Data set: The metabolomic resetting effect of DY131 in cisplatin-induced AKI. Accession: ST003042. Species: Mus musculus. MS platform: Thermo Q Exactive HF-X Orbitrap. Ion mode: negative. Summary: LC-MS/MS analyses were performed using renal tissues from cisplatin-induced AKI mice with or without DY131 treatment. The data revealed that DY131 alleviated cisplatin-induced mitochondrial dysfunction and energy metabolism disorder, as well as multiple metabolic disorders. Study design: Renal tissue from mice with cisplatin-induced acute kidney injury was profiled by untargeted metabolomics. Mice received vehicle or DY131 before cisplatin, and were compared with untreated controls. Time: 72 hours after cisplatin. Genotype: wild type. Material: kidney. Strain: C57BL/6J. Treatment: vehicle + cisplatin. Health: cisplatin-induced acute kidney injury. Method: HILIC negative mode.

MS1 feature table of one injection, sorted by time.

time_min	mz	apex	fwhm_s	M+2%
4.51	227.139	2.8e4	7	-
4.51	423.125	2.3e4	6	-
4.51	203.868	2.2e4	13	-
4.51	389.086	1.9e4	7	-
4.51	358.014	1.7e4	7	-
4.52	170.045	9.2e4	9	-
4.52	188.092	8.7e4	5	-
4.52	383.076	2.6e4	8	-
4.52	184.060	2.4e4	12	-
4.52	216.087	2.1e4	7	-
4.52	415.065	1.8e4	7	-
4.54	140.034	2.3e5	8	-
4.54	619.288	2.0e5	4	-
4.54	496.267	1.2e5	5	-
4.54	132.867	5.6e4	13	-
4.54	250.144	2.8e4	28	-
4.54	160.039	2.6e4	27	-
4.54	82.029	2.2e4	19	-
4.54	154.050	2.2e4	9	-
4.54	293.175	2.0e4	7	-
4.54	455.079	2.0e4	8	-
4.54	234.097	1.6e4	6	-
4.55	172.957	3.0e4	42	-
4.55	284.267	2.5e4	33	-
4.55	134.864	2.3e4	15	-
4.55	168.065	1.9e4	7	-
4.55	166.983	1.4e4	6	-
4.55	182.045	1.3e4	10	-
4.57	597.304	1.4e5	4	-
4.57	129.055	6.2e4	11	-
4.57	203.022	5.7e4	15	-
4.57	482.288	2.5e4	4	-
4.57	381.228	2.4e4	9	-
4.57	409.235	1.9e4	5	-
4.59	283.077	2.0e5	7	-
4.59	112.987	1.0e5	38	-
4.59	256.058	8.9e4	7	-
4.59	127.896	4.2e4	45	-
4.59	220.082	2.4e4	8	-
4.59	93.033	1.5e4	8	-
4.59	163.017	1.4e4	5	-
4.60	236.078	4.2e4	4	-
4.60	221.066	3.8e4	37	-
4.60	219.977	1.9e4	13	-
4.60	236.991	1.3e4	11	-
4.62	571.287	1.3e5	4	-
4.62	183.015	6.1e4	5	-
4.62	234.975	1.9e4	13	-
4.63	222.097	1.4e5	5	-
4.63	285.094	8.8e4	5	-
4.63	109.051	6.8e4	20	-
4.63	150.015	2.4e4	5	-
4.63	215.032	1.9e4	8	-
4.65	87.019	2.4e5	7	-
4.65	218.006	6.9e4	15	-
4.65	274.002	6.7e4	5	-
4.65	131.034	6.2e4	35	-
4.65	299.005	1.8e4	10	-
4.65	374.992	1.6e4	8	-
4.65	242.051	1.5e4	7	-
4.65	192.065	1.3e4	7	-
4.66	100.003	3.4e4	11	-
4.66	192.958	1.9e4	9	-
4.68	325.088	2.1e4	8	-
4.68	180.066	1.6e4	17	-
4.68	621.333	1.5e4	4	-
4.71	160.060	1.9e5	5	-
4.71	216.087	2.9e4	4	-
4.71	209.044	1.6e4	12	-
4.73	147.044	1.9e5	6	-
4.73	324.093	6.1e4	5	-
4.74	270.007	6.5e4	7	-
4.74	148.039	5.8e4	60	-
4.74	183.015	5.0e4	6	-
4.74	82.953	3.6e4	7	-
4.74	237.973	2.8e4	4	-
4.74	103.980	2.8e4	7	-
4.74	241.216	2.0e4	22	-
4.76	328.980	2.2e5	4	-
4.76	78.958	1.8e5	4	-
4.76	185.056	1.6e5	6	-
4.76	95.951	1.1e5	5	-
4.76	171.102	1.1e5	90	-
4.76	124.039	8.5e4	55	-
4.76	94.979	7.7e4	7	-
4.76	191.019	6.6e4	6	-
4.76	143.070	6.4e4	42	-
4.76	179.037	5.5e4	41	-
4.76	173.985	5.2e4	6	-
4.76	250.963	3.5e4	5	-
4.76	296.088	2.1e4	5	-
4.77	123.901	2.4e5	48	-
4.77	150.041	1.5e5	4	-
4.77	206.154	4.4e4	69	-
4.77	125.034	3.8e4	63	-
4.79	314.064	2.4e5	3	-
4.79	125.899	1.2e5	46	-
4.79	126.030	6.3e4	20	-
4.79	309.170	5.9e4	65	-
4.81	233.154	2.9e4	54	-
